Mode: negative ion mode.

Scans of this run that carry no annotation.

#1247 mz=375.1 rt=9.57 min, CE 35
pk 205.0 100, pk 342.9 44
pk 206.1 6, pk 330.8 6
pk 172.9 6, pk 111.0 5
pk 329.0 4, pk 343.9 4
pk 329.9 3, pk 331.8 2

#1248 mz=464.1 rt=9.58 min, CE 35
pk 306.0 100, pk 272.0 67
pk 254.1 58, pk 431.9 36
pk 446.0 34, pk 205.0 25
pk 404.9 24, pk 433.0 17
pk 418.8 15, pk 335.1 14
pk 307.0 12, pk 406.7 12
pk 430.8 12, pk 273.1 11
pk 416.8 11, pk 179.1 9
pk 379.0 9, pk 344.9 9
pk 418.0 7, pk 447.1 7
pk 210.1 7, pk 419.9 6
pk 316.8 6, pk 346.8 5
pk 358.7 5, pk 255.1 5
pk 315.7 5, pk 420.7 4
pk 400.9 4, pk 360.9 4
pk 143.1 3, pk 386.9 3
pk 315.0 3, pk 288.0 3
pk 444.9 3, pk 345.9 3

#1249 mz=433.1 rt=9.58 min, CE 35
pk 400.9 100, pk 204.9 70
pk 401.9 15, pk 191.0 13
pk 284.9 7, pk 372.8 7
pk 388.8 7, pk 348.0 7
pk 400.1 6, pk 414.7 6
pk 360.8 5, pk 390.7 5
pk 387.7 4, pk 328.8 4
pk 316.8 4, pk 206.1 4
pk 386.7 4, pk 172.9 4
pk 396.7 3, pk 227.0 3
pk 415.6 3, pk 413.2 3
pk 374.8 3, pk 348.9 3
pk 389.8 2, pk 368.8 2
pk 306.0 2, pk 315.9 2

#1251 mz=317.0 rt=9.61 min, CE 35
pk 240.9 100, pk 284.9 66
pk 212.9 29, pk 242.9 27
pk 147.0 17, pk 258.9 9
pk 299.0 7, pk 285.9 6
pk 242.0 6, pk 260.9 5
pk 129.0 4, pk 272.9 3
pk 208.9 2, pk 165.0 2
pk 115.0 2, pk 214.0 2

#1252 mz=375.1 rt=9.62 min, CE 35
pk 205.0 100, pk 342.9 39
pk 206.1 8, pk 173.0 7
pk 344.0 6, pk 111.0 5
pk 330.9 5, pk 328.7 4
pk 330.0 3, pk 316.9 2
pk 331.8 2

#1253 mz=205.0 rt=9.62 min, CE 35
pk 172.9 100, pk 110.9 100
pk 143.0 10, pk 112.0 5
pk 173.9 5, pk 86.9 3
pk 128.9 3, pk 186.9 2
pk 131.0 2

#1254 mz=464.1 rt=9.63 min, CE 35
pk 306.0 100, pk 272.1 68
pk 254.0 66, pk 431.9 50
pk 404.9 38, pk 205.0 31
pk 446.0 27, pk 418.8 24
pk 334.9 16, pk 430.8 15
pk 416.8 15, pk 378.9 15
pk 307.1 13, pk 273.0 12
pk 432.9 12, pk 406.8 11
pk 447.0 10, pk 179.0 10
pk 276.9 10, pk 419.7 9
pk 358.7 9, pk 345.8 8
pk 344.8 8, pk 316.8 8
pk 210.1 7, pk 288.0 7
pk 417.9 7, pk 405.8 7
pk 420.8 6, pk 255.2 6
pk 191.0 6, pk 304.0 5
pk 386.9 5, pk 315.1 5
pk 346.9 4, pk 318.8 4

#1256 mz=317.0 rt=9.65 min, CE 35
pk 241.0 100, pk 284.9 62
pk 243.0 39, pk 146.9 39
pk 213.1 32, pk 299.1 13
pk 129.0 11, pk 258.9 9
pk 242.0 9, pk 244.1 5
pk 285.9 5, pk 260.8 4
pk 272.9 4, pk 205.0 3
pk 214.0 3, pk 208.9 3
pk 274.0 2, pk 115.1 2
pk 298.4 2

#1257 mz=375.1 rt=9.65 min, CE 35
pk 204.9 100, pk 342.8 39
pk 330.7 8, pk 173.1 6
pk 110.9 6, pk 206.0 5
pk 343.9 5, pk 328.9 4
pk 329.8 3, pk 331.7 3
pk 356.9 2

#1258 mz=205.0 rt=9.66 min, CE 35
pk 111.0 100, pk 172.9 99
pk 142.9 8, pk 173.9 5
pk 112.0 4, pk 186.8 4
pk 129.0 2

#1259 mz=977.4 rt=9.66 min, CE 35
pk 709.9 100, pk 668.0 47
pk 727.8 47, pk 711.0 15
pk 524.6 12, pk 828.8 10
pk 669.1 7, pk 827.8 7
pk 506.8 6, pk 625.7 6
pk 728.7 5, pk 525.2 4
pk 930.5 3, pk 465.2 3

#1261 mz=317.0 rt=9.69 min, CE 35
pk 240.9 100, pk 146.9 72
pk 284.8 66, pk 298.9 46
pk 242.9 45, pk 213.0 40
pk 129.0 24, pk 258.8 17
pk 260.8 12, pk 242.0 11
pk 300.0 6, pk 273.0 6
pk 285.9 5, pk 114.9 5
pk 205.0 4, pk 248.9 4
pk 148.0 3, pk 273.8 3
pk 243.9 3, pk 213.9 3
pk 256.2 2, pk 271.9 2
pk 227.1 2, pk 245.0 2

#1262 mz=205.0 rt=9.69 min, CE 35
pk 111.0 100, pk 172.8 90
pk 142.9 12, pk 111.9 5
pk 174.0 5, pk 186.9 4
pk 128.8 3, pk 130.8 2

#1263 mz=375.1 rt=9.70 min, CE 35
pk 205.0 100, pk 342.9 30
pk 330.7 8, pk 173.0 7
pk 206.0 7, pk 328.8 6
pk 111.0 6, pk 329.8 4
pk 342.0 4, pk 344.0 3
pk 331.8 3, pk 356.9 2

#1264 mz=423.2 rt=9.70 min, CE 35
pk 376.7 100, pk 178.9 86
pk 376.1 31, pk 377.7 19
pk 378.8 7, pk 390.8 6
pk 404.9 5, pk 348.1 5
pk 161.0 5, pk 380.8 4
pk 380.0 3, pk 348.9 3
pk 361.0 3, pk 391.8 3
pk 325.0 3, pk 319.0 2
pk 318.4 2, pk 358.8 2
pk 130.9 2, pk 305.0 2

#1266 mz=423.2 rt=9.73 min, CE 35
pk 376.8 100, pk 179.0 96
pk 376.1 21, pk 377.9 16
pk 378.9 9, pk 354.9 5
pk 390.9 5, pk 380.9 3
pk 379.9 3, pk 391.9 3
pk 286.9 2, pk 404.9 2

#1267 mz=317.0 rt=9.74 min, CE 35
pk 240.9 100, pk 146.9 95
pk 298.9 70, pk 284.8 64
pk 242.9 51, pk 212.9 36
pk 258.8 36, pk 129.0 31
pk 260.8 29, pk 272.0 15
pk 273.9 15, pk 205.0 11
pk 272.9 11, pk 241.9 11
pk 220.8 8, pk 248.9 8
pk 232.0 6, pk 299.9 6
pk 147.9 6, pk 285.9 6
pk 219.0 5, pk 244.0 5
pk 227.0 4, pk 130.0 4
pk 115.1 4, pk 198.9 4
pk 270.0 4, pk 274.8 3
pk 209.0 3, pk 231.1 2
pk 286.9 2, pk 233.0 2
pk 245.0 2, pk 297.9 2
pk 134.9 2

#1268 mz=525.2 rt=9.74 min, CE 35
pk 477.8 100, pk 478.7 92
pk 376.7 65, pk 506.6 47
pk 466.9 43, pk 479.9 41
pk 480.9 38, pk 178.9 37
pk 468.6 27, pk 456.8 21
pk 347.8 21, pk 286.7 19
pk 481.9 19, pk 367.9 18
pk 450.7 18, pk 493.8 16
pk 365.9 16, pk 389.0 16
pk 385.0 15, pk 489.0 15
pk 465.9 13, pk 492.8 12
pk 457.8 12, pk 505.3 12
pk 455.9 11, pk 390.9 10
pk 383.9 10, pk 465.0 10
pk 488.0 9, pk 404.0 9
pk 377.9 9, pk 380.7 9
pk 438.8 8, pk 333.0 8
pk 441.9 8, pk 421.6 8

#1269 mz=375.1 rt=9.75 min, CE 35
pk 205.0 100, pk 342.9 20
pk 330.7 19, pk 328.8 10
pk 111.0 7, pk 329.8 7
pk 206.0 6, pk 343.8 6
pk 172.9 5, pk 331.7 5
pk 356.9 3, pk 342.0 2

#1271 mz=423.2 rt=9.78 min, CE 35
pk 376.8 100, pk 179.0 94
pk 376.1 26, pk 377.8 19
pk 378.8 12, pk 286.8 7
pk 160.9 6, pk 354.9 5
pk 338.6 4, pk 379.9 4
pk 403.7 4, pk 348.9 4
pk 404.9 3, pk 180.1 3
pk 336.8 3, pk 391.1 2
pk 304.9 2, pk 303.0 2
pk 389.9 2, pk 304.1 2
pk 354.1 2, pk 306.8 2
pk 317.0 2

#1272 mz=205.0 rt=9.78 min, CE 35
pk 111.0 100, pk 172.9 89
pk 143.0 10, pk 173.9 7
pk 112.0 5, pk 187.0 4
pk 87.0 2

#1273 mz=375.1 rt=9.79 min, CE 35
pk 205.1 100, pk 330.8 38
pk 342.9 23, pk 330.0 23
pk 328.9 22, pk 328.2 14
pk 206.0 11, pk 331.8 10
pk 111.1 7, pk 173.0 7
pk 356.9 6, pk 343.9 5
pk 291.0 5, pk 133.0 3
pk 221.0 2, pk 306.9 2
pk 290.1 2, pk 341.9 2
pk 317.0 2, pk 307.9 2

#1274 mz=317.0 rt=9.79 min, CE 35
pk 260.8 100, pk 258.8 81
pk 147.0 67, pk 241.0 67
pk 273.8 50, pk 284.9 45
pk 242.8 45, pk 220.9 43
pk 271.8 42, pk 272.9 34
pk 205.0 31, pk 213.0 29
pk 299.1 27, pk 232.1 21
pk 128.9 19, pk 249.0 18
pk 226.9 13, pk 218.9 13
pk 198.9 12, pk 96.9 12
pk 270.2 11, pk 232.9 8
pk 298.2 6, pk 220.3 6
pk 286.8 5, pk 206.2 5
pk 276.9 5, pk 300.1 5
pk 134.9 4, pk 275.0 4
pk 180.8 4, pk 132.8 4
pk 213.8 4, pk 228.9 3
pk 147.9 3, pk 208.9 3

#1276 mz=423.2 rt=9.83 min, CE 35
pk 376.6 100, pk 179.0 51
pk 377.8 19, pk 378.8 8
pk 286.8 8, pk 379.8 8
pk 354.9 7, pk 305.0 3
pk 390.8 3, pk 333.0 3
pk 404.2 3, pk 355.9 3
pk 334.0 3, pk 362.9 3
pk 348.9 2, pk 143.0 2
pk 294.2 2, pk 347.9 2

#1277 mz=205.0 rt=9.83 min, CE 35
pk 110.9 100, pk 172.9 87
pk 143.0 9, pk 174.0 5
pk 112.0 5, pk 131.0 2
pk 186.7 2

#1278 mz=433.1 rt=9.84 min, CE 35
pk 204.9 100, pk 347.8 72
pk 401.0 57, pk 348.9 46
pk 190.9 34, pk 386.9 31
pk 388.9 28, pk 385.7 26
pk 387.8 24, pk 414.9 24
pk 364.8 22, pk 304.2 20
pk 206.9 15, pk 365.8 13
pk 396.9 13, pk 390.2 13
pk 206.0 13, pk 172.9 12
pk 401.9 11, pk 328.9 9
pk 374.9 8, pk 363.9 8
pk 360.4 8, pk 413.8 7
pk 391.1 6, pk 268.8 6
pk 316.7 6, pk 415.8 6
pk 399.8 6, pk 212.9 5
pk 373.8 5, pk 208.1 5
pk 168.9 5, pk 316.0 5
pk 314.0 5, pk 267.1 5

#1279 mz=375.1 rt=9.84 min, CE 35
pk 330.7 100, pk 205.0 73
pk 328.9 58, pk 329.8 37
pk 331.8 26, pk 343.0 14
pk 328.1 8, pk 290.8 8
pk 206.1 7, pk 317.0 7
pk 289.9 6, pk 133.0 6
pk 286.8 6, pk 306.9 5
pk 356.9 5, pk 172.8 5
pk 358.0 4, pk 288.8 4
pk 341.8 4, pk 220.9 3
pk 111.0 3, pk 270.1 3
pk 312.1 3, pk 300.1 3
pk 344.1 2, pk 163.0 2
pk 358.9 2, pk 272.1 2
pk 307.8 2, pk 346.8 2

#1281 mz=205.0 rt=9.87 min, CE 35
pk 110.9 100, pk 172.9 79
pk 143.0 10, pk 112.0 6
pk 173.9 5, pk 86.9 2
pk 186.8 2, pk 161.0 2

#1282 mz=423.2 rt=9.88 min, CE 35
pk 376.8 100, pk 179.0 65
pk 286.8 29, pk 376.1 24
pk 377.7 19, pk 379.4 19
pk 338.8 19, pk 378.5 18
pk 354.9 18, pk 391.0 11
pk 304.8 10, pk 404.8 9
pk 354.0 8, pk 207.1 8
pk 356.1 7, pk 274.9 7
pk 405.8 6, pk 280.9 6
pk 316.9 6, pk 304.0 6
pk 363.0 5, pk 321.8 5
pk 390.2 5, pk 326.9 5
pk 349.0 5, pk 348.0 5
pk 336.8 5, pk 364.8 4
pk 261.2 4, pk 218.8 4
pk 403.8 4, pk 350.9 4
pk 351.6 4, pk 179.9 3
pk 162.9 3, pk 303.1 3

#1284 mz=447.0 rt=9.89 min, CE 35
pk 205.0 100, pk 402.0 99
pk 414.9 39, pk 400.6 36
pk 304.9 29, pk 402.9 21
pk 404.0 21, pk 378.9 18
pk 362.9 18, pk 347.8 17
pk 388.8 17, pk 377.8 13
pk 304.1 11, pk 307.0 9
pk 360.9 9, pk 206.1 9
pk 173.0 9, pk 430.0 9
pk 357.0 8, pk 428.6 8
pk 384.9 8, pk 361.8 7
pk 365.7 7, pk 390.1 6
pk 379.9 6, pk 310.9 6
pk 387.9 5, pk 390.8 5
pk 262.0 5, pk 280.8 5
pk 411.9 5, pk 415.8 5
pk 348.7 5, pk 310.0 4
pk 358.0 4, pk 267.9 4

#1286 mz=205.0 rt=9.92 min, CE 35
pk 110.9 100, pk 172.9 77
pk 143.0 8, pk 112.0 5
pk 174.0 4, pk 130.9 3
pk 161.0 3, pk 87.0 2
pk 158.9 2

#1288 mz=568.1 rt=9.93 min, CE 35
pk 347.8 100, pk 520.7 30
pk 521.7 30, pk 522.5 26
pk 304.1 22, pk 207.1 19
pk 500.4 14, pk 347.1 11
pk 498.5 10, pk 510.7 10
pk 550.7 9, pk 484.6 9
pk 524.3 8, pk 548.4 8
pk 348.8 6, pk 508.9 6
pk 416.1 5, pk 272.1 5
pk 254.2 5, pk 219.0 5
pk 481.0 5, pk 551.4 4
pk 338.0 3, pk 227.1 3
pk 482.8 3, pk 307.1 3
pk 463.0 3, pk 380.5 3
pk 493.1 3, pk 421.9 3
pk 531.3 3, pk 530.1 3
pk 393.0 3, pk 494.8 3
pk 417.1 3, pk 425.0 3

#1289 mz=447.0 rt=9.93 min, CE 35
pk 402.0 100, pk 204.9 63
pk 400.7 29, pk 306.9 18
pk 305.1 17, pk 403.1 16
pk 414.8 15, pk 378.9 13
pk 362.7 13, pk 380.0 12
pk 427.7 12, pk 347.8 11
pk 399.6 11, pk 361.4 10
pk 404.2 9, pk 378.0 8
pk 329.1 6, pk 385.0 6
pk 389.0 5, pk 386.9 5
pk 428.9 5, pk 365.9 5
pk 387.9 5, pk 414.2 4
pk 304.1 4, pk 302.2 4
pk 294.2 4, pk 329.7 4
pk 373.9 4, pk 389.9 3
pk 349.8 3, pk 220.9 3
pk 429.7 3, pk 376.9 3
pk 408.9 3, pk 149.0 3

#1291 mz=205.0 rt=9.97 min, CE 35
pk 111.0 100, pk 172.9 75
pk 143.0 9, pk 112.0 6
pk 174.0 5, pk 159.9 3
pk 160.9 3, pk 130.9 2

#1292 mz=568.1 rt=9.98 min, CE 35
pk 347.9 100, pk 521.7 42
pk 520.5 30, pk 522.8 23
pk 304.1 23, pk 207.1 19
pk 482.5 14, pk 483.9 13
pk 523.8 13, pk 346.8 12
pk 500.9 11, pk 345.2 10
pk 524.8 9, pk 500.0 9
pk 498.6 8, pk 432.6 8
pk 338.1 7, pk 306.2 6
pk 549.0 6, pk 416.9 6
pk 349.0 5, pk 478.9 5
pk 323.0 5, pk 467.8 5
pk 272.1 5, pk 326.8 4
pk 328.8 4, pk 540.8 4
pk 388.1 4, pk 404.8 4
pk 525.7 4, pk 535.6 4
pk 398.9 4, pk 389.2 4
pk 508.4 3, pk 549.9 3

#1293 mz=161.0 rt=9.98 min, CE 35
pk 161.0 100, pk 113.0 77
pk 124.9 73, pk 131.0 71
pk 143.0 56, pk 100.9 34
pk 97.0 19, pk 88.9 15
pk 85.0 15, pk 116.9 13
pk 118.0 11, pk 143.8 10
pk 128.0 10, pk 132.9 10
pk 114.9 10, pk 116.0 6
pk 114.3 6, pk 70.9 5
pk 89.9 5, pk 102.7 5
pk 83.0 4, pk 87.0 4
pk 74.8 3, pk 58.9 3
pk 71.9 3, pk 72.8 3
pk 131.9 2

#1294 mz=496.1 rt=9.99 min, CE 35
pk 272.0 100, pk 450.8 64
pk 254.0 57, pk 448.8 29
pk 451.9 28, pk 452.7 23
pk 450.0 20, pk 426.8 16
pk 463.0 15, pk 410.6 15
pk 477.9 14, pk 377.0 14
pk 427.7 12, pk 210.1 12
pk 465.0 12, pk 306.2 12
pk 392.8 10, pk 347.8 10
pk 406.1 10, pk 412.7 9
pk 429.1 8, pk 378.9 8
pk 404.9 8, pk 390.6 7
pk 479.0 7, pk 432.8 7
pk 348.9 7, pk 362.0 6
pk 437.9 6, pk 434.9 6
pk 477.0 6, pk 411.9 5
pk 358.2 5, pk 339.1 5
pk 288.0 5, pk 179.1 5

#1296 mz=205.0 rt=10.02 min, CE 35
pk 111.0 100, pk 172.9 80
pk 143.0 9, pk 174.0 5
pk 160.9 5, pk 159.9 4
pk 158.9 4, pk 112.0 3
pk 87.0 2, pk 131.0 2

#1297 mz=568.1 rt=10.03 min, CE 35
pk 347.8 100, pk 521.7 29
pk 522.7 21, pk 304.0 18
pk 207.1 15, pk 520.7 15
pk 500.8 13, pk 346.7 12
pk 416.8 11, pk 415.9 10
pk 484.9 10, pk 499.7 9
pk 548.7 9, pk 348.8 7
pk 388.2 7, pk 523.6 6
pk 387.1 6, pk 498.4 6
pk 477.9 5, pk 306.2 5
pk 484.1 5, pk 524.7 5
pk 483.3 5, pk 322.5 5
pk 435.0 5, pk 430.7 4
pk 403.0 4, pk 482.5 4
pk 414.8 4, pk 226.8 4
pk 390.7 4, pk 510.9 3
pk 511.8 3, pk 316.0 3
pk 551.0 3, pk 438.2 3

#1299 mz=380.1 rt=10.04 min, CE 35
pk 302.0 100, pk 334.8 48
pk 240.9 42, pk 265.0 29
pk 303.1 19, pk 335.8 15
pk 332.9 11, pk 294.9 9
pk 320.8 9, pk 336.8 8
pk 322.9 7, pk 360.8 6
pk 346.0 5, pk 310.9 5
pk 219.0 4, pk 266.1 4
pk 312.9 4, pk 293.0 4
pk 311.9 3, pk 242.8 3
pk 363.1 3, pk 260.9 3
pk 241.9 3, pk 305.0 3
pk 297.0 2, pk 220.1 2
pk 321.7 2, pk 273.1 2
pk 362.0 2, pk 344.4 2
